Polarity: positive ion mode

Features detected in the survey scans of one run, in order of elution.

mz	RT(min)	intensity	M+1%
158.960	1.74	4.2e1	-
190.070	1.76	1.5e1	-
117.938	1.78	1.8e1	-
130.048	1.78	4.7e1	-
112.960	1.78	1.4e1	-
117.932	1.79	1.3e1	-
143.960	1.80	2.0e1	-
323.080	1.81	1.8e1	-
514.120	1.82	3.1e1	-
385.085	1.82	2.1e1	-
538.131	1.83	1.1e1	-
644.166	1.83	1.0e1	-
261.061	1.84	2.1e1	-
128.951	1.85	3.3e1	-
229.152	1.87	5.3e1	-
205.033	1.87	3.3e1	-
147.044	1.89	5.2e1	-
119.048	1.89	2.9e1	-
275.561	1.89	2.7e1	41
215.978	1.89	1.0e1	-
298.563	1.89	3.7e1	32
213.978	1.89	2.9e1	-
409.084	1.89	1.7e1	-
334.035	1.89	1.6e1	-
309.072	1.89	1.6e1	-
275.014	1.89	9.9e0	-
217.954	1.90	3.3e1	-
188.056	1.94	2.1e1	-
145.012	1.94	1.0e1	-
121.066	1.98	1.6e1	-
111.026	1.98	9.1e0	-
260.165	1.99	2.7e1	-
130.966	2.00	3.1e1	-
275.893	2.00	9.1e0	-
322.082	2.00	9.1e0	-
241.154	2.04	2.5e1	-
116.072	2.04	2.3e1	-
233.145	2.05	2.6e1	-
284.104	2.05	3.7e1	-
137.045	2.06	1.5e1	-
186.957	2.08	2.2e1	-
128.952	2.11	3.9e1	-
128.949	2.11	3.5e1	-
307.076	2.11	1.7e1	-
114.969	2.12	1.4e1	-
334.161	2.13	5.4e1	-
130.965	2.13	3.9e1	-
115.962	2.15	1.0e1	-
261.143	2.20	4.2e1	-
145.930	2.21	1.4e1	-
130.969	2.22	4.2e1	-
186.957	2.24	2.8e1	-
203.140	2.27	2.4e1	-
111.020	2.29	2.1e1	-
538.117	2.33	2.4e1	-
139.021	2.33	9.1e0	-
143.958	2.33	9.1e0	-
243.044	2.36	1.4e1	-
217.153	2.39	1.6e1	-
111.978	2.39	1.5e1	-
215.141	2.39	1.1e1	-
143.953	2.39	9.1e0	-
156.971	2.39	9.1e0	-
141.959	2.40	4.5e1	-
179.050	2.41	1.3e1	-
328.196	2.44	1.4e1	-
159.964	2.49	1.1e1	-
219.966	2.53	2.8e1	-
111.987	2.55	1.0e1	-
338.092	2.56	1.1e1	-
103.053	2.56	1.1e1	-
167.091	2.57	3.4e1	-
111.018	2.57	1.9e1	-
145.930	2.58	1.4e1	-
139.023	2.60	1.4e1	-
114.969	2.60	1.2e1	-
379.157	2.60	2.2e1	-
179.070	2.60	1.4e1	-
368.092	2.62	3.4e1	-
384.113	2.65	5.3e1	-
308.089	2.65	3.7e1	-
384.008	2.65	1.4e1	-
112.956	2.65	1.1e1	-
384.107	2.66	4.2e1	-
203.137	2.66	3.1e1	-
369.995	2.66	3.0e1	-
155.035	2.66	2.1e1	-
130.967	2.67	5.1e1	-
261.042	2.67	2.3e1	-
165.055	2.68	1.7e1	-
139.018	2.68	9.1e0	-
115.964	2.70	1.3e1	-
111.982	2.71	1.3e1	-
242.096	2.71	5.5e1	-
202.104	2.71	2.2e1	-
319.035	2.71	1.1e1	-
405.151	2.72	1.7e1	-
308.092	2.73	4.2e1	-
141.960	2.75	4.2e1	-
111.987	2.76	1.1e1	-
246.140	2.76	1.1e1	-
331.000	2.79	2.3e1	-
114.971	2.82	1.1e1	-
115.964	2.82	1.0e1	-
145.930	2.84	1.5e1	-
139.021	2.85	1.1e1	-
203.137	2.86	4.5e1	-
159.029	2.86	1.8e1	-
111.986	2.86	1.1e1	-
254.088	2.87	9.1e0	-
145.934	2.87	1.4e1	-
231.170	2.90	1.9e1	-
182.978	2.90	1.0e1	-
171.994	2.91	9.1e0	-
229.145	2.93	1.1e1	-
112.017	2.93	1.1e1	-
117.939	2.95	1.2e1	-
143.961	2.96	1.1e1	-
111.984	2.98	1.5e1	-
156.965	2.99	1.2e1	-
115.968	2.99	1.0e1	-
110.017	2.99	9.9e0	-
128.951	3.01	4.6e1	-
186.955	3.02	3.4e1	-
154.982	3.03	1.0e1	-
159.966	3.09	1.2e1	-
117.934	3.09	9.7e0	-
253.122	3.10	2.2e1	-
114.970	3.11	1.3e1	-
112.956	3.11	1.2e1	-
157.086	3.14	1.2e1	-
111.981	3.15	1.4e1	-
112.016	3.15	1.1e1	-
111.020	3.16	2.2e1	-
145.930	3.19	1.5e1	-
157.999	3.19	9.1e0	-
146.065	3.20	1.3e1	-
115.969	3.21	1.4e1	-
406.132	3.23	3.3e1	-
307.168	3.23	3.0e1	-
483.045	3.23	3.0e1	-
207.066	3.23	1.9e1	-
307.163	3.24	4.7e1	-
113.058	3.24	1.0e1	-
599.162	3.25	1.2e1	-
562.249	3.27	4.4e1	-
186.955	3.27	2.9e1	-
158.005	3.27	1.5e1	-
111.018	3.29	3.0e1	-
112.012	3.29	1.0e1	-
494.162	3.30	1.3e1	-
441.094	3.33	1.6e1	-
154.984	3.33	1.3e1	-
114.966	3.34	1.8e1	-
110.018	3.34	1.0e1	-
573.248	3.35	2.6e1	-
261.138	3.35	1.3e1	-
730.167	3.37	3.5e1	-
209.154	3.37	1.1e1	-
114.089	3.40	1.3e1	-
389.241	3.40	1.2e1	-
139.023	3.43	1.2e1	-
128.951	3.44	4.7e1	11
436.171	3.44	9.1e0	-
113.964	3.45	5.3e1	-
141.957	3.47	3.3e1	-
147.048	3.47	1.8e1	-
156.964	3.48	1.0e1	-
186.960	3.49	2.3e1	-
112.959	3.50	1.2e1	-
611.156	3.52	4.7e1	-
157.997	3.52	1.3e1	-
114.969	3.53	1.3e1	-
111.984	3.55	1.6e1	-
100.506	3.57	1.0e1	-
604.126	3.60	3.4e1	-
156.974	3.60	1.1e1	-
613.134	3.61	4.8e1	32
115.965	3.61	1.6e1	-
693.077	3.63	2.2e1	-
139.018	3.63	1.0e1	-
437.164	3.64	1.5e1	-
171.997	3.64	1.1e1	-
139.022	3.64	1.1e1	-
177.055	3.65	4.6e1	-
141.959	3.65	3.7e1	-
112.956	3.66	1.1e1	-
449.105	3.67	4.7e1	-
169.978	3.70	1.3e1	-
171.993	3.70	1.2e1	-
401.154	3.71	3.4e1	-
111.019	3.72	3.1e1	-
110.016	3.72	1.0e1	-
139.024	3.73	9.1e0	-
186.958	3.74	2.6e1	-
112.017	3.75	1.1e1	-
407.164	3.76	1.8e1	-
408.175	3.77	4.4e1	-
245.185	3.77	1.6e1	-
100.507	3.77	1.0e1	-
171.988	3.78	1.2e1	-
681.063	3.81	2.4e1	-
1183.281	3.81	2.0e1	-
114.970	3.81	1.0e1	-
676.070	3.81	9.1e0	-
117.934	3.81	9.1e0	-
1215.204	3.81	2.6e1	-
318.029	3.81	1.1e1	-
112.955	3.81	1.0e1	-
338.543	3.86	2.6e1	-
634.055	3.86	5.4e1	-
408.170	3.86	3.9e1	-
1161.311	3.86	2.6e1	-
680.064	3.86	2.5e1	-
607.595	3.86	2.1e1	-
111.981	3.86	1.3e1	-
579.122	3.87	2.3e1	-
595.145	3.88	2.6e1	-
207.137	3.88	1.8e1	-
588.136	3.89	3.4e1	-
592.606	3.89	1.4e1	-
745.058	3.90	1.2e1	-
1229.221	3.92	1.6e1	-
114.974	3.92	1.2e1	-
644.152	3.92	3.8e1	-
612.417	3.92	3.6e1	-
209.154	3.92	3.3e1	-
625.145	3.92	2.6e1	-
411.193	3.92	2.5e1	-
333.039	3.92	2.2e1	-
627.144	3.93	3.3e1	-
334.035	3.94	9.1e0	-
787.207	3.96	1.3e1	-
758.192	3.97	1.1e1	-
110.017	3.97	1.0e1	-
186.959	3.97	2.6e1	-
422.160	3.98	2.2e1	-
349.134	3.98	1.3e1	-
355.068	4.00	1.6e1	-
411.190	4.03	1.5e1	-
145.929	4.03	1.1e1	-
561.019	4.03	2.0e1	-
182.967	4.03	1.0e1	-
130.965	4.04	4.8e1	-
652.802	4.04	2.7e1	-
437.224	4.05	2.7e1	-
433.108	4.07	5.4e1	-
595.169	4.07	3.0e1	-
139.986	4.07	1.1e1	-
434.116	4.07	9.1e0	-
729.208	4.08	1.3e1	-
566.659	4.08	1.0e1	-
787.219	4.08	4.1e1	-
361.052	4.08	3.6e1	-
699.113	4.09	3.5e1	-
112.959	4.11	9.5e0	-
151.037	4.13	3.3e1	-
589.273	4.15	1.0e1	-
1151.281	4.16	5.4e1	74
1182.204	4.16	4.7e1	-
330.548	4.16	2.8e1	-
603.100	4.16	1.6e1	-
664.062	4.18	4.0e1	-
568.571	4.18	1.8e1	-
181.049	4.19	3.3e1	-
154.991	4.21	1.3e1	-
757.222	4.23	2.1e1	-
111.981	4.24	1.5e1	-
112.018	4.24	1.3e1	-
115.967	4.24	1.4e1	-
633.120	4.28	3.5e1	-
529.033	4.29	3.8e1	-
1836.365	4.29	3.3e1	-
325.044	4.29	2.3e1	-
649.564	4.29	1.0e1	-
326.043	4.29	9.1e0	-
599.370	4.30	4.1e1	-
596.384	4.30	3.8e1	-
594.143	4.30	2.6e1	-
646.077	4.30	1.9e1	-
648.569	4.30	2.1e1	-
611.158	4.31	1.4e1	-
154.991	4.31	1.2e1	-
577.139	4.32	1.9e1	-
114.969	4.32	9.6e0	-
145.928	4.34	1.0e1	-
593.154	4.35	1.2e1	-
128.952	4.36	4.2e1	-
423.153	4.36	9.4e0	-
111.019	4.37	3.2e1	-
186.956	4.37	3.2e1	-
239.126	4.37	1.4e1	-
154.987	4.37	9.1e0	-
179.070	4.39	5.3e1	-
780.190	4.39	2.9e1	-
105.031	4.39	2.8e1	-
536.237	4.39	2.0e1	-
636.606	4.41	9.1e0	-
819.183	4.41	3.5e1	-
841.127	4.41	3.3e1	-
340.048	4.41	2.7e1	-
663.124	4.41	2.7e1	-
768.084	4.41	1.8e1	-
623.125	4.42	2.6e1	-
840.111	4.42	2.2e1	-
785.174	4.42	2.1e1	-
559.051	4.43	3.7e1	-
624.158	4.43	3.5e1	-
720.087	4.43	9.1e0	-
579.167	4.45	4.9e1	-
139.023	4.45	9.1e0	-
128.951	4.47	4.6e1	-
804.746	4.47	1.1e1	-
186.958	4.48	3.5e1	-
114.970	4.51	9.5e0	-
801.224	4.52	3.9e1	-
145.939	4.52	1.5e1	-
736.732	4.52	1.2e1	-
596.159	4.54	3.8e1	-
579.166	4.54	3.6e1	-
159.970	4.54	1.0e1	-
279.170	4.55	3.7e1	-
455.086	4.56	2.2e1	-
111.986	4.56	1.6e1	-
110.016	4.57	1.5e1	-
564.351	4.57	1.4e1	-
145.932	4.57	1.2e1	-
112.958	4.57	1.1e1	-
156.965	4.57	9.7e0	-
147.046	4.57	9.1e0	-
609.175	4.58	2.2e1	-
788.209	4.58	2.0e1	-
111.982	4.58	1.7e1	-
141.963	4.63	2.9e1	-
163.133	4.63	1.1e1	-
348.176	4.63	1.4e1	-
156.963	4.63	9.9e0	-
370.237	4.64	2.4e1	-
559.170	4.64	2.4e1	-
554.203	4.64	1.2e1	-
137.058	4.65	1.9e1	-
111.983	4.65	1.6e1	-
115.966	4.65	1.2e1	-
593.152	4.66	3.3e1	-
115.961	4.66	1.3e1	-
182.982	4.66	1.1e1	-
758.205	4.67	4.9e1	-
787.193	4.68	4.1e1	-
165.054	4.68	3.4e1	-
289.990	4.68	2.6e1	-
375.001	4.68	2.3e1	-
621.202	4.68	2.1e1	-
148.048	4.68	1.4e1	-
154.991	4.70	1.2e1	-
759.220	4.72	1.1e1	-
128.949	4.74	5.1e1	-
110.018	4.74	1.4e1	-
557.160	4.74	1.3e1	-
171.994	4.74	1.3e1	-
437.986	4.75	9.9e0	-
577.144	4.76	2.5e1	-
111.984	4.76	1.7e1	-
145.928	4.77	1.0e1	-
596.154	4.77	1.0e1	-
115.963	4.78	1.6e1	-
578.159	4.79	1.0e1	-
186.957	4.82	4.2e1	-
207.065	4.82	1.6e1	-
708.237	4.82	9.6e0	-
428.064	4.84	2.4e1	-
157.998	4.84	1.1e1	-
855.139	4.85	5.5e1	-
100.507	4.85	1.0e1	-
593.215	4.85	9.1e0	-
854.138	4.85	3.5e1	-
417.167	4.85	2.3e1	-
815.218	4.85	2.2e1	-
857.136	4.85	1.8e1	-
678.077	4.86	2.7e1	-
824.626	4.86	1.2e1	-
1564.364	4.87	3.1e1	-
1596.340	4.87	2.9e1	62
782.660	4.87	1.7e1	124
773.923	4.88	3.7e1	-
649.075	4.88	3.3e1	-
1541.412	4.88	2.4e1	-
870.139	4.88	1.5e1	-
1543.398	4.88	1.2e1	-
914.115	4.88	1.2e1	-
1594.323	4.89	4.4e1	-
770.186	4.89	4.1e1	-
413.060	4.89	3.1e1	-
797.654	4.89	2.4e1	-
401.156	4.90	1.0e1	-
156.969	4.90	1.0e1	-
509.127	4.91	3.2e1	-
115.967	4.92	1.1e1	-
139.022	4.92	1.0e1	-
110.020	4.93	1.3e1	-
169.974	4.93	1.1e1	-
